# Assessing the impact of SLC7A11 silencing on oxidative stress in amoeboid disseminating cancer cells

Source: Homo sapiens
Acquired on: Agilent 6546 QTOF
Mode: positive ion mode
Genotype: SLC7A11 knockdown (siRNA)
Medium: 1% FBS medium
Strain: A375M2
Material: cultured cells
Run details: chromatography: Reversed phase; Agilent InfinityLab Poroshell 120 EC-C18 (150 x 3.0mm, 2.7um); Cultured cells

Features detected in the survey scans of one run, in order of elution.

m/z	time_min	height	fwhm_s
493.039	10.12	7.4e3	5
295.094	10.12	7.2e3	4
819.147	10.12	6.5e3	10
112.111	10.12	6.3e3	6
909.938	10.12	6.0e3	7
113.070	10.12	5.9e3	5
334.114	10.14	1.5e4	5
251.101	10.14	8.8e3	7
818.843	10.14	8.1e3	7
910.052	10.14	7.6e3	9
819.241	10.14	6.8e3	8
744.677	10.14	5.9e3	7
396.888	10.14	5.8e3	9
1023.806	10.14	4.9e3	6
142.158	10.16	1.1e4	4
714.975	10.16	9.9e3	7
954.962	10.16	9.6e3	8
957.400	10.16	8.6e3	9
1074.199	10.16	7.3e3	6
818.944	10.16	7.3e3	10
780.154	10.16	6.9e3	8
955.288	10.16	6.8e3	9
953.190	10.16	6.8e3	5
819.140	10.16	6.3e3	6
1224.234	10.16	5.9e3	12
781.332	10.16	5.8e3	9
819.045	10.16	5.3e3	11
1023.548	10.16	5.1e3	7
909.920	10.16	5.0e3	7
1023.671	10.16	5.0e3	6
1074.322	10.16	4.8e3	9
952.515	10.17	2.4e4	8
714.723	10.17	1.9e4	7
714.641	10.17	1.7e4	9
1071.455	10.17	1.7e4	8
779.335	10.17	1.7e4	7
714.558	10.17	1.6e4	7
1071.577	10.17	1.6e4	9
952.406	10.17	1.6e4	8
952.850	10.17	1.5e4	7
1071.328	10.17	1.5e4	7
952.292	10.17	1.2e4	8
859.565	10.17	1.1e4	9
781.514	10.17	1.0e4	7
857.967	10.17	1.0e4	7
779.971	10.17	9.9e3	8
1224.661	10.17	9.6e3	8
861.760	10.17	9.6e3	4
859.768	10.17	9.0e3	7
955.067	10.17	8.9e3	7
779.242	10.17	8.9e3	7
781.788	10.17	8.8e3	9
1071.203	10.17	8.0e3	7
955.182	10.17	8.0e3	9
1224.512	10.17	7.6e3	7
875.265	10.17	7.5e3	4
857.065	10.17	7.0e3	9
715.060	10.17	7.0e3	6
874.959	10.17	7.0e3	7
859.865	10.17	6.7e3	8
861.861	10.17	6.7e3	8
781.878	10.17	6.7e3	9
909.818	10.17	6.5e3	8
1074.577	10.17	6.1e3	7
780.064	10.17	6.0e3	12
875.162	10.17	5.5e3	9
859.966	10.17	5.5e3	7
1224.801	10.17	5.5e3	9
716.555	10.17	5.3e3	9
1093.454	10.17	5.2e3	8
955.170	10.17	5.2e3	9
955.401	10.17	5.0e3	11
1074.452	10.17	4.9e3	7
976.501	10.17	4.9e3	10
1071.704	10.19	2.0e4	8
857.165	10.19	1.8e4	7
779.880	10.19	1.5e4	9
905.913	10.19	1.3e4	7
117.930	10.19	1.3e4	99
1071.584	10.19	1.3e4	9
857.866	10.19	1.2e4	6
859.663	10.19	1.2e4	7
406.277	10.19	1.1e4	5
766.621	10.19	1.1e4	7
1071.954	10.19	1.1e4	9
954.844	10.19	1.0e4	8
1224.373	10.19	9.3e3	6
996.598	10.19	8.5e3	10
781.425	10.19	8.3e3	8
996.499	10.19	8.1e3	16
766.544	10.19	8.0e3	6
959.847	10.19	8.0e3	5
781.698	10.19	7.8e3	11
1245.247	10.19	7.5e3	6
711.934	10.19	7.1e3	9
830.337	10.19	7.0e3	13
955.299	10.19	6.6e3	8
952.182	10.19	6.3e3	10
922.009	10.19	6.0e3	15
1245.367	10.19	5.7e3	8
972.178	10.19	5.7e3	12
905.731	10.19	5.6e3	13
766.466	10.19	5.4e3	9
716.387	10.19	5.2e3	4
1076.951	10.19	5.2e3	6
874.972	10.19	5.1e3	6
959.955	10.19	5.1e3	8
875.066	10.19	5.1e3	9
786.759	10.19	5.0e3	7
830.588	10.21	1.9e4	6
318.162	10.21	1.7e4	5
766.697	10.21	1.4e4	9
781.610	10.21	1.3e4	8
905.822	10.21	1.2e4	7
714.475	10.21	1.2e4	6
906.186	10.21	9.3e3	8
906.092	10.21	9.1e3	11
996.401	10.21	9.1e3	10
712.007	10.21	8.7e3	8
830.838	10.21	7.6e3	4
957.736	10.21	7.4e3	11
1126.550	10.21	7.0e3	11
767.006	10.21	6.4e3	10
712.082	10.21	6.3e3	10
1072.078	10.21	6.3e3	12
1245.379	10.21	5.5e3	12
906.280	10.21	5.5e3	13
1093.699	10.21	5.5e3	7
972.065	10.21	5.4e3	6
780.077	10.21	5.0e3	9
830.503	10.22	1.5e4	7
830.421	10.22	1.3e4	7
766.852	10.22	1.2e4	9
583.290	10.22	1.2e4	6
906.004	10.22	1.1e4	12
608.381	10.22	9.7e3	5
1071.833	10.22	8.9e3	9
952.301	10.22	8.7e3	7
996.507	10.22	8.6e3	8
1106.999	10.22	8.3e3	10
859.362	10.22	8.3e3	9
1107.111	10.22	8.1e3	10
1106.891	10.22	7.5e3	7
957.176	10.22	7.3e3	10
712.074	10.22	7.3e3	7
830.257	10.22	7.2e3	8
1107.232	10.22	7.1e3	11
996.300	10.22	6.6e3	8
906.103	10.22	6.5e3	13
712.221	10.22	5.9e3	8
1245.124	10.22	5.8e3	8
952.975	10.22	5.2e3	8
1106.779	10.22	5.2e3	11
1126.447	10.22	4.9e3	7
954.855	10.22	4.8e3	7
766.775	10.24	1.1e4	8
766.931	10.24	9.3e3	10
372.869	10.24	8.5e3	88
712.154	10.24	6.4e3	9
996.606	10.24	6.3e3	12
312.153	10.24	5.6e3	4
869.959	10.24	5.2e3	6
906.453	10.24	5.1e3	6
372.151	10.26	1.1e4	5
712.144	10.26	9.1e3	9
264.046	10.26	7.5e3	15
1107.337	10.26	5.8e3	10
1107.442	10.26	5.0e3	8
255.943	10.26	5.0e3	45
857.174	10.26	4.9e3	6
279.130	10.27	1.4e4	4
127.086	10.27	1.2e4	5
113.070	10.27	1.1e4	5
229.153	10.27	1.1e4	5
110.008	10.27	6.1e3	89
493.039	10.27	5.8e3	4
697.358	10.27	5.6e3	4
112.111	10.27	5.5e3	6
301.112	10.29	1.1e4	5
869.971	10.29	6.0e3	5
776.394	10.29	5.6e3	4
917.555	10.29	4.9e3	5
857.272	10.31	5.6e3	9
790.882	10.31	5.2e3	8
218.909	10.32	6.0e3	76
917.371	10.32	5.8e3	6
764.791	10.32	5.3e3	12
654.767	10.32	4.8e3	68
652.407	10.34	1.3e4	4
450.808	10.34	1.0e4	75
242.032	10.34	7.7e3	7
158.968	10.34	7.1e3	53
943.139	10.34	6.8e3	7
396.884	10.34	6.7e3	12
223.093	10.34	6.4e3	7
226.054	10.34	6.2e3	6
326.867	10.34	6.1e3	20
648.750	10.34	5.5e3	48
340.176	10.36	2.1e4	6
214.926	10.36	1.9e4	33
713.417	10.36	1.7e4	6
269.111	10.36	1.3e4	6
158.080	10.36	1.0e4	7
627.316	10.36	9.1e3	5
118.946	10.36	7.6e3	86
943.054	10.36	7.3e3	8
1028.876	10.36	7.0e3	8
919.854	10.36	6.9e3	7
943.226	10.36	6.5e3	6
1131.465	10.36	6.0e3	4
352.933	10.36	5.1e3	34
845.081	10.36	5.0e3	4
130.085	10.37	1.1e4	7
453.340	10.37	1.0e4	6
854.296	10.37	9.2e3	7
854.155	10.37	8.9e3	10
1131.570	10.37	8.0e3	8
854.084	10.37	7.8e3	15
1028.702	10.37	7.8e3	7
943.305	10.37	7.7e3	8
1257.191	10.37	7.4e3	9
870.667	10.37	7.4e3	5
854.011	10.37	7.3e3	10
853.940	10.37	6.7e3	7
1257.296	10.37	6.4e3	8
952.741	10.37	6.4e3	5
919.779	10.37	6.1e3	11
1131.869	10.37	5.5e3	4
1131.768	10.37	5.2e3	4
414.839	10.37	5.1e3	15
1065.929	10.39	9.8e3	5
999.188	10.39	7.7e3	9
797.344	10.39	7.3e3	6
1028.977	10.39	7.1e3	4
919.627	10.39	7.1e3	8
797.210	10.39	6.6e3	4
919.930	10.39	5.9e3	8
920.092	10.39	5.2e3	7
855.722	10.39	5.1e3	6
999.059	10.41	1.6e4	7
1141.496	10.41	1.2e4	7
1065.463	10.41	1.2e4	9
1141.567	10.41	1.1e4	11
999.244	10.41	9.9e3	8
919.706	10.41	9.7e3	7
998.935	10.41	9.4e3	9
999.000	10.41	8.9e3	10
1065.329	10.41	8.6e3	14
854.226	10.41	7.9e3	8
999.369	10.41	6.7e3	6
1077.193	10.41	6.2e3	13
1229.386	10.41	6.0e3	8
1029.059	10.41	5.9e3	7
264.897	10.41	5.6e3	46
940.414	10.41	5.5e3	6
1154.285	10.41	5.3e3	7
1154.346	10.41	5.0e3	9
1006.560	10.41	4.9e3	6
1065.597	10.42	1.8e4	10
1065.529	10.42	1.3e4	11
1065.397	10.42	1.3e4	6
1141.781	10.42	1.2e4	7
1141.709	10.42	1.1e4	8
1065.796	10.42	1.1e4	11
999.122	10.42	1.1e4	9
1077.262	10.42	9.5e3	12
1141.639	10.42	9.4e3	15
1065.869	10.42	9.2e3	12
1154.138	10.42	8.5e3	8
1067.066	10.42	7.7e3	8
1077.334	10.42	7.1e3	15
1252.526	10.42	7.1e3	7
845.220	10.42	7.0e3	8
1154.428	10.42	6.4e3	4
1141.424	10.42	6.2e3	7
1007.182	10.42	5.6e3	4
1006.814	10.44	1.3e4	11
1150.643	10.44	1.3e4	10
1074.128	10.44	1.3e4	12
1150.571	10.44	1.2e4	13
1006.750	10.44	1.1e4	13
1085.732	10.44	9.2e3	14
1085.528	10.44	8.3e3	13
1073.667	10.44	7.9e3	12
1175.638	10.44	7.7e3	8
947.589	10.44	7.5e3	7
1085.798	10.44	7.5e3	15
1152.211	10.44	7.2e3	11
1085.592	10.44	7.1e3	15
1163.282	10.44	7.0e3	10
1085.862	10.44	7.0e3	8
947.832	10.44	7.0e3	6
1009.992	10.44	6.9e3	8
1150.362	10.44	6.8e3	11
1154.066	10.44	6.5e3	8
940.355	10.44	6.3e3	4
1164.562	10.44	6.2e3	5
1028.802	10.44	5.7e3	9
1164.777	10.44	5.5e3	10
1087.194	10.44	5.5e3	19
1151.997	10.44	5.5e3	6
1162.928	10.44	5.5e3	8
1177.278	10.44	5.0e3	7
1240.686	10.44	4.9e3	7
998.803	10.44	4.8e3	8
1085.608	10.44	4.8e3	4
1073.799	10.46	1.8e4	9
1006.939	10.46	1.6e4	8
1073.734	10.46	1.4e4	9
1150.715	10.46	1.3e4	10
1006.878	10.46	1.3e4	9
1150.437	10.46	1.0e4	9
1085.665	10.46	8.0e3	12
295.113	10.46	8.0e3	8
1075.337	10.46	7.9e3	11
998.875	10.46	7.4e3	12
947.705	10.46	7.3e3	9
1150.932	10.46	7.1e3	10
1150.281	10.46	7.0e3	8
1152.278	10.46	6.5e3	8
1238.848	10.46	6.5e3	7
1239.004	10.46	6.1e3	5
1073.594	10.46	6.0e3	15
1239.150	10.46	6.0e3	17
1066.927	10.46	5.8e3	9
1175.848	10.46	5.8e3	12
1075.389	10.46	5.4e3	9
1073.867	10.47	1.5e4	11
1150.509	10.47	1.5e4	7
1074.139	10.47	1.3e4	13
1163.141	10.47	9.2e3	10
1162.998	10.47	9.0e3	6
1075.462	10.47	8.7e3	9
1163.065	10.47	7.3e3	13
1067.333	10.47	7.1e3	13
102.942	10.47	7.1e3	90
978.481	10.47	6.6e3	11
696.431	10.47	6.5e3	4
1018.126	10.47	5.9e3	9
1067.433	10.47	5.7e3	9
1229.225	10.47	4.9e3	10
1150.499	10.49	1.5e4	10
1007.001	10.49	1.2e4	12
1074.201	10.49	9.8e3	14
976.634	10.49	7.9e3	4
1238.922	10.49	6.4e3	11
1089.327	10.49	5.8e3	5
1088.597	10.49	5.4e3	8
1010.056	10.49	5.1e3	12
1075.265	10.49	5.1e3	12
1017.951	10.49	5.0e3	8
901.824	10.49	4.9e3	5
1017.752	10.49	4.9e3	7
1074.003	10.51	1.5e4	11
296.158	10.51	1.0e4	6
1065.409	10.51	1.0e4	7
1150.424	10.51	1.0e4	11
1006.689	10.51	1.0e4	14
166.046	10.51	9.6e3	8
978.638	10.51	7.7e3	5
978.550	10.51	7.1e3	4
1063.610	10.51	7.0e3	6
978.721	10.51	6.3e3	11
980.382	10.51	5.9e3	4
980.550	10.51	5.7e3	6
1152.074	10.51	5.6e3	11
978.802	10.51	5.4e3	4
1006.620	10.51	5.2e3	16
1014.620	10.51	5.0e3	10
1017.935	10.52	5.8e3	8
1074.330	10.52	5.1e3	6
1007.071	10.54	8.9e3	10
440.859	10.56	5.7e3	73
834.917	10.56	5.5e3	11
1065.601	10.57	6.5e3	9
1075.400	10.57	5.1e3	10
999.070	10.59	5.5e3	14
410.816	10.61	7.6e3	80
264.897	10.61	4.9e3	19
175.033	10.62	5.3e3	8
1150.721	10.62	5.2e3	11
269.111	10.64	6.0e3	10
406.214	10.67	2.0e4	5
789.440	10.67	1.2e4	5
176.979	10.69	5.5e3	23
822.193	10.71	5.7e3	10
873.768	10.71	5.2e3	8
326.128	10.72	6.0e3	9
873.577	10.72	5.1e3	9
996.727	10.72	5.1e3	5
291.093	10.74	1.5e4	6
897.057	10.74	6.2e3	7
932.017	10.74	5.7e3	11
776.683	10.74	5.5e3	7
815.415	10.74	5.1e3	5
212.156	10.76	1.6e4	4
428.228	10.76	1.4e4	4
127.086	10.76	1.2e4	6
251.101	10.76	1.2e4	6
113.070	10.76	1.0e4	4
